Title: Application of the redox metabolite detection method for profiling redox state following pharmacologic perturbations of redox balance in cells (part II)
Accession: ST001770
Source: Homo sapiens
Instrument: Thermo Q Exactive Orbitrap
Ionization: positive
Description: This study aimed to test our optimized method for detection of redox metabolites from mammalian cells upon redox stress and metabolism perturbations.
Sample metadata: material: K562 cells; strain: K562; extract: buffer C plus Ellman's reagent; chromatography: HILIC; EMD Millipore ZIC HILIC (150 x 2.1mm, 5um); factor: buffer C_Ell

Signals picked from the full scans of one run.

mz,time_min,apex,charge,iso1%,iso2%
670.102,13.49,1.4e5,-,-,-
387.030,13.49,1.3e5,-,-,-
659.514,13.49,1.3e5,-,-,-
231.069,13.49,1.2e5,-,-,-
612.980,13.49,1.1e5,-,-,-
130.080,13.49,9.5e4,-,-,-
409.011,13.49,8.7e4,-,-,-
139.077,13.49,7.8e4,-,-,-
120.055,13.49,6.3e4,-,-,-
282.221,13.49,6.1e4,-,-,-
692.080,13.49,6.1e4,-,-,-
337.170,13.49,5.9e4,-,-,-
207.092,13.49,5.7e4,-,-,-
191.076,13.53,8.0e5,-,-,-
147.106,13.53,2.4e5,-,-,-
621.192,13.53,2.0e5,-,-,-
226.086,13.53,1.9e5,-,-,-
311.035,13.53,1.7e5,-,-,-
225.052,13.53,1.3e5,-,-,-
429.141,13.53,9.6e4,-,-,-
353.146,13.53,8.0e4,-,-,-
250.050,13.53,7.6e4,-,-,-
210.108,13.53,7.6e4,-,-,-
212.105,13.53,7.0e4,-,-,-
451.123,13.53,6.2e4,-,-,-
714.725,13.56,9.9e5,-,-,-
148.110,13.56,2.9e5,-,-,-
293.217,13.56,2.4e5,-,-,-
660.055,13.56,2.4e5,-,-,-
857.166,13.56,1.6e5,2,96,-
399.144,13.56,1.5e5,-,-,-
359.163,13.56,1.2e5,-,-,-
857.367,13.56,1.2e5,-,-,-
779.974,13.56,1.1e5,-,-,-
283.036,13.56,1.1e5,-,-,-
612.623,13.56,1.0e5,-,-,-
189.081,13.56,9.0e4,-,-,-
315.187,13.56,7.7e4,-,-,-
487.108,13.56,7.4e4,-,-,-
413.164,13.56,7.2e4,-,-,-
112.076,13.56,6.9e4,-,-,-
257.153,13.56,6.2e4,-,-,-
305.018,13.56,5.7e4,-,-,-
435.145,13.56,5.2e4,-,-,-
432.256,13.56,4.9e4,-,-,-
155.127,13.60,9.6e5,-,-,-
84.081,13.60,9.5e5,1,5,-
129.102,13.60,9.4e5,-,-,-
137.103,13.60,4.6e5,-,-,-
659.747,13.60,4.4e5,-,-,-
714.976,13.60,4.0e5,-,-,-
715.059,13.60,3.1e5,-,-,-
659.670,13.60,3.0e5,-,-,-
779.426,13.60,2.9e5,-,-,-
659.978,13.60,2.7e5,-,-,-
714.391,13.60,2.3e5,-,-,-
147.119,13.60,2.1e5,-,-,-
331.164,13.60,1.2e5,-,-,-
512.146,13.60,1.0e5,-,-,-
191.102,13.60,8.9e4,-,-,-
509.090,13.60,8.9e4,-,-,-
154.123,13.60,7.7e4,-,-,-
952.406,13.60,7.7e4,-,-,-
267.112,13.60,6.6e4,-,-,-
215.094,13.60,5.0e4,-,-,-
355.154,13.64,7.1e5,1,15,-
304.065,13.64,6.2e5,1,14,-
714.892,13.64,6.0e5,-,-,-
468.182,13.64,4.7e5,-,-,-
714.474,13.64,4.4e5,3,179,-
779.334,13.64,2.1e5,-,-,-
659.592,13.64,2.1e5,-,-,-
464.017,13.64,1.5e5,-,-,-
827.921,13.64,1.1e5,-,-,-
258.060,13.64,1.1e5,-,-,-
360.032,13.64,1.1e5,-,-,-
128.070,13.64,9.5e4,-,-,-
485.999,13.64,7.2e4,-,-,-
366.214,13.64,6.9e4,-,-,-
131.162,13.64,5.0e4,-,-,-
218.186,13.67,5.8e5,-,-,-
367.134,13.67,4.6e5,1,14,-
366.040,13.67,4.0e5,-,-,-
659.901,13.67,2.9e5,-,-,-
665.127,13.67,2.1e5,-,-,-
286.055,13.67,1.9e5,-,-,-
276.071,13.67,1.6e5,-,-,-
857.468,13.67,1.4e5,-,-,-
687.108,13.67,1.2e5,-,-,-
779.243,13.67,1.0e5,-,-,-
212.087,13.67,9.1e4,-,-,-
174.124,13.67,8.5e4,-,-,-
194.044,13.67,7.4e4,-,-,-
506.129,13.67,7.1e4,-,-,-
555.145,13.67,6.6e4,-,-,-
563.976,13.67,6.2e4,-,-,-
172.097,13.67,6.1e4,-,-,-
155.106,13.67,5.5e4,-,-,-
621.693,13.71,1.3e5,-,-,-
143.039,13.71,1.1e5,-,-,-
213.094,13.71,5.8e4,-,-,-
89.107,13.71,5.0e4,-,-,-
828.423,13.75,1.1e5,-,-,-
233.124,13.75,1.0e5,-,-,-
220.133,13.75,7.4e4,-,-,-
150.112,13.75,7.2e4,-,-,-
428.274,13.75,6.9e4,-,-,-
127.061,13.75,6.8e4,-,-,-
166.107,13.75,5.7e4,-,-,-
145.049,13.75,5.1e4,-,-,-
278.202,13.78,7.4e4,-,-,-
86.060,13.78,5.6e4,-,-,-
169.133,13.78,5.5e4,-,-,-
238.180,13.78,5.4e4,-,-,-
128.953,13.82,1.7e5,-,-,-
177.957,13.82,9.7e4,-,-,-
147.162,13.82,8.1e4,-,-,-
218.984,13.82,6.9e4,-,-,-
464.372,13.82,6.8e4,-,-,-
659.514,13.82,6.4e4,-,-,-
374.062,13.82,6.0e4,-,-,-
203.006,13.82,5.4e4,-,-,-
162.929,13.82,5.2e4,-,-,-
198.905,13.85,6.7e4,-,-,-
217.950,13.85,5.7e4,-,-,-
120.065,13.85,5.1e4,-,-,-
70.065,13.89,2.3e5,-,-,-
317.059,13.93,2.5e5,-,-,-
339.040,13.93,1.2e5,-,-,-
610.182,13.93,7.5e4,-,-,-
175.180,13.96,3.0e5,-,-,-
295.077,13.96,1.9e5,-,-,-
234.185,13.96,1.6e5,-,-,-
415.176,13.96,1.4e5,-,-,-
235.169,13.96,1.0e5,-,-,-
175.091,13.96,7.7e4,-,-,-
659.668,14.00,2.7e5,-,-,-
665.281,14.00,1.9e5,-,-,-
179.106,14.00,1.4e5,-,-,-
125.071,14.00,1.2e5,-,-,-
311.042,14.00,8.3e4,-,-,-
434.334,14.00,7.2e4,-,-,-
98.984,14.00,6.3e4,-,-,-
175.129,14.04,7.9e5,-,-,-
179.090,14.04,2.7e5,-,-,-
469.189,14.04,2.5e5,-,-,-
741.416,14.04,2.4e5,-,-,-
643.300,14.04,2.2e5,-,-,-
213.066,14.04,1.6e5,-,-,-
252.997,14.04,1.6e5,-,-,-
231.076,14.04,1.3e5,-,-,-
561.288,14.07,3.0e5,-,-,-
368.195,14.07,1.9e5,-,-,-
546.326,14.07,1.8e5,-,-,-
371.200,14.07,1.8e5,-,-,-
373.188,14.07,1.8e5,-,-,-
213.075,14.07,1.6e5,-,-,-
583.270,14.07,1.3e5,-,-,-
175.057,14.11,6.4e5,-,-,-
175.107,14.11,6.0e5,-,-,-
714.892,14.11,4.6e5,-,-,-
621.318,14.11,4.2e5,-,-,-
387.176,14.11,2.8e5,-,-,-
893.544,14.11,2.6e5,-,-,-
720.436,14.11,2.3e5,-,-,-
817.409,14.11,2.2e5,-,-,-
871.562,14.11,2.1e5,-,-,-
735.399,14.11,1.7e5,-,-,-
119.085,14.11,1.7e5,-,-,-
358.184,14.11,1.6e5,-,-,-
721.409,14.11,1.3e5,-,-,-
180.074,14.11,1.3e5,-,-,-
70.065,14.14,9.0e5,-,-,-
157.108,14.14,6.9e5,-,-,-
74.023,14.14,2.4e5,-,-,-
73.063,14.14,1.7e5,-,-,-
112.087,14.14,1.5e5,-,-,-
359.238,14.14,1.5e5,-,-,-
100.112,14.14,1.0e5,-,-,-
545.324,14.18,9.5e5,-,-,-
219.108,14.18,8.4e5,-,-,-
709.933,14.18,6.0e5,-,-,-
175.093,14.18,3.4e5,-,-,-
795.427,14.18,1.6e5,-,-,-
547.299,14.18,1.4e5,-,-,-
72.081,14.18,1.4e5,-,-,-
719.434,14.22,9.1e5,-,-,-
175.181,14.22,6.4e5,-,-,-
372.216,14.22,5.4e5,-,-,-
292.197,14.22,5.0e5,-,-,-
710.076,14.22,4.4e5,-,-,-
698.455,14.22,3.4e5,-,-,-
714.808,14.22,3.3e5,-,-,-
114.102,14.22,2.2e5,-,-,-
710.362,14.22,1.6e5,-,-,-
87.079,14.22,1.4e5,-,-,-
322.992,14.22,1.3e5,-,-,-
147.162,14.22,1.1e5,-,-,-
214.099,14.22,7.4e4,-,-,-
112.112,14.25,3.7e5,-,-,-
